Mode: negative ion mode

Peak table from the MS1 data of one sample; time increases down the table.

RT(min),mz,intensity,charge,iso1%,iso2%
12.78,351.058,8.1e4,1,13,-
12.78,191.012,4.4e4,-,-,-
12.83,233.031,1.4e5,1,9,-
12.83,349.042,7.9e4,-,-,-
12.83,422.089,7.8e4,1,19,-
12.83,339.058,6.4e4,1,16,-
12.83,318.047,4.3e4,-,-,-
12.89,461.058,5.4e4,1,22,-
12.89,355.051,4.3e4,-,-,-
12.96,326.044,7.1e4,1,13,-
12.96,148.034,4.3e4,-,-,-
12.96,383.048,3.9e4,-,-,-
12.98,330.048,1.3e5,-,-,-
12.98,307.066,5.6e4,-,-,-
12.99,344.027,9.3e4,-,-,-
12.99,348.026,4.0e4,-,-,-
13.09,521.060,4.2e4,-,-,-
13.12,367.053,1.2e5,-,-,-
13.12,78.959,4.9e4,-,-,-
13.14,337.042,1.5e5,-,-,-
13.17,546.941,1.9e5,-,-,-
13.17,442.018,4.2e4,-,-,-
13.17,356.977,3.8e4,-,-,-
13.19,543.950,1.8e5,1,31,25
13.19,522.985,8.6e4,-,-,-
13.20,272.969,7.7e4,-,-,-
13.22,579.029,1.2e5,-,-,-
13.22,580.027,1.1e5,1,18,5
13.22,523.977,4.2e4,-,-,-
13.22,271.473,7.0e4,-,-,-
13.22,547.945,5.7e4,-,-,-
13.22,362.045,4.9e4,1,23,-
13.22,465.094,3.9e4,1,26,-
13.22,568.926,3.8e4,-,-,-
13.25,320.027,5.3e4,-,-,-
13.25,141.020,4.5e4,-,-,-
13.28,361.042,3.9e5,-,-,-
13.28,546.960,3.8e4,-,-,-
13.30,445.009,4.9e4,-,-,-
13.30,349.042,3.1e5,1,14,-
13.30,312.037,8.3e4,-,-,-
13.30,78.959,5.8e4,-,-,-
13.30,240.871,5.8e4,-,-,-
13.30,237.872,4.4e4,-,-,-
13.30,238.871,4.3e4,-,-,-
13.38,231.015,6.9e4,-,-,-
13.38,159.030,5.2e4,-,-,-
13.46,228.932,4.7e4,-,-,-
13.46,204.914,4.0e4,-,-,-
13.48,245.031,5.2e4,-,-,-
13.50,347.027,3.7e5,-,-,-
13.51,208.977,3.9e4,-,-,-
13.53,198.955,7.8e4,-,-,-
13.53,348.030,5.2e4,1,19,-
13.56,162.961,8.1e4,-,-,-
13.61,153.113,1.8e5,-,-,-
13.61,145.099,6.1e4,-,-,-
13.64,226.997,5.9e4,-,-,-
13.69,188.940,6.1e4,-,-,-
13.69,298.914,5.0e4,-,-,-
13.72,232.925,5.8e4,-,-,-
13.72,220.937,3.8e4,-,-,-
13.77,331.032,6.3e4,1,15,-
13.77,148.986,4.4e4,-,-,-
13.81,292.978,6.9e4,-,-,-
13.82,370.956,9.2e4,-,-,-
13.84,110.025,3.6e5,-,-,-
13.87,146.018,4.0e4,-,-,-
13.90,337.042,1.2e5,1,16,-
13.90,320.214,4.4e4,-,-,-
13.90,440.023,4.4e4,-,-,-
13.92,317.016,1.3e5,-,-,-
13.92,319.032,9.1e4,-,-,-
13.92,358.019,7.9e4,-,-,-
13.92,320.047,6.2e4,-,-,-
13.92,386.009,5.8e4,-,-,-
13.92,364.027,2.0e5,1,7,-
13.92,170.994,1.5e5,-,-,-
13.92,641.136,7.4e4,1,26,-
13.92,707.084,5.3e4,-,-,-
13.92,372.972,3.9e4,-,-,-
13.92,128.528,3.9e4,-,-,-
13.94,502.014,1.0e5,1,22,-
13.94,284.042,6.6e4,1,11,-
13.94,423.041,3.9e4,-,-,-
13.95,128.036,4.6e5,-,-,-
13.95,110.025,4.2e5,1,6,-
13.95,663.118,2.6e5,1,31,7
13.95,216.052,2.5e5,1,8,-
13.95,159.528,2.4e5,-,-,-
13.95,424.037,1.4e5,1,19,-
13.95,390.982,6.4e4,-,-,-
13.95,172.062,5.6e4,-,-,-
13.95,196.062,4.7e4,-,-,-
13.97,685.103,9.5e4,1,26,-
13.97,494.175,4.5e4,1,21,-
13.97,345.059,2.0e5,1,18,-
13.97,320.038,4.0e4,-,-,-
14.00,538.139,6.1e4,1,25,-
14.02,516.158,7.3e4,-,-,-
14.10,131.083,4.9e5,1,5,-
14.10,237.125,9.9e4,-,-,-
14.10,182.110,5.3e4,-,-,-
14.10,174.102,5.0e4,-,-,-
14.10,357.225,4.5e4,-,-,-
14.13,379.207,1.2e5,-,-,-
14.13,156.078,4.8e4,-,-,-
14.15,369.199,1.3e5,1,15,-
14.15,251.016,4.9e4,-,-,-
14.15,347.217,4.7e4,-,-,-
14.15,187.071,4.2e4,-,-,-
14.18,195.087,3.3e5,-,-,-
14.18,138.094,1.7e5,-,-,-
14.18,212.021,1.1e5,-,-,-
14.18,155.994,3.8e4,-,-,-
14.20,142.999,1.7e5,-,-,-
14.20,178.060,1.0e5,-,-,-
14.20,127.999,8.2e4,-,-,-
14.20,188.021,6.8e4,-,-,-
14.22,293.176,9.8e4,1,23,-
14.22,245.088,4.6e4,-,-,-
14.23,205.095,1.4e5,-,-,-
14.23,190.036,3.9e4,-,-,-
14.23,239.141,3.8e4,-,-,-
14.25,235.079,9.6e4,-,-,-
14.25,301.051,5.5e4,-,-,-
14.30,220.179,5.0e4,-,-,-
14.38,110.025,3.2e5,-,-,-
14.64,128.036,3.8e5,-,-,-
14.77,111.009,5.0e5,-,-,-
14.90,128.036,3.7e5,-,-,-
15.05,128.036,3.9e5,-,-,-
15.05,145.015,3.6e5,-,-,-
15.05,299.005,5.6e4,-,-,-
15.05,194.940,4.5e4,-,-,-
15.08,169.099,4.2e4,-,-,-
15.11,166.055,2.1e5,1,7,-
15.13,154.948,2.3e5,-,-,-
15.26,173.958,8.4e4,-,-,-
15.26,254.016,8.1e4,-,-,-
15.26,174.955,5.4e4,-,-,-
15.34,128.036,3.3e5,-,-,-
15.34,258.921,1.1e5,-,-,-
15.42,406.904,7.7e4,-,-,-
15.62,145.015,3.2e5,-,-,-
15.62,96.970,2.5e5,-,-,-
15.62,238.893,6.0e4,-,-,-
15.62,140.966,4.9e4,-,-,-
15.62,336.899,4.2e4,-,-,-
15.65,173.010,5.2e5,-,-,-
15.65,111.009,4.4e5,-,-,-
15.65,128.036,3.6e5,-,-,-
15.65,142.999,8.2e4,-,-,-
15.75,298.914,6.3e4,-,-,-
15.78,101.025,4.1e5,-,-,-
15.78,96.970,2.6e5,-,-,-
15.78,137.036,3.8e4,-,-,-
15.81,137.941,4.8e4,-,-,-
15.93,135.945,1.1e5,-,-,-
15.96,128.036,3.4e5,-,-,-
15.96,145.015,2.5e5,-,-,-
15.96,232.925,1.4e5,-,-,-
15.99,313.932,4.1e4,-,-,-
16.04,122.968,1.2e5,-,-,-
16.06,105.019,1.9e5,-,-,-
16.12,101.025,4.0e5,-,-,-
16.12,88.004,1.4e5,-,-,-
16.14,96.970,2.1e5,-,-,-
16.25,76.970,1.6e5,-,-,-
16.27,96.970,2.3e5,-,-,-
16.27,121.030,1.9e5,-,-,-
16.27,237.872,4.8e4,-,-,-
16.35,117.020,5.1e5,-,-,-
16.37,128.036,3.3e5,-,-,-
16.43,145.015,2.2e5,-,-,-
16.43,220.937,4.1e4,-,-,-
16.50,128.036,3.1e5,-,-,-
16.61,101.025,4.1e5,-,-,-
16.63,128.036,3.4e5,-,-,-
16.71,274.881,4.8e4,-,-,-
16.76,101.025,3.8e5,-,-,-
16.87,240.871,7.5e4,-,-,-
16.87,156.944,6.6e4,-,-,-
16.87,234.873,5.4e4,-,-,-
16.89,74.025,1.8e5,-,-,-
16.89,76.970,1.5e5,-,-,-
16.97,145.015,2.1e5,-,-,-
17.02,328.926,1.2e5,-,-,-
17.02,250.948,1.0e5,-,-,-
17.05,222.916,4.5e4,-,-,-
17.07,90.972,6.3e4,-,-,-
17.10,121.030,2.0e5,-,-,-
17.10,320.896,4.8e4,-,-,-
17.10,134.048,3.8e4,-,-,-
17.13,128.036,3.6e5,-,-,-
17.15,350.862,8.5e4,-,-,-
17.15,238.871,5.3e4,-,-,-
17.17,273.884,9.3e4,-,-,-
17.26,314.887,6.8e4,-,-,-
17.33,145.015,1.8e5,-,-,-
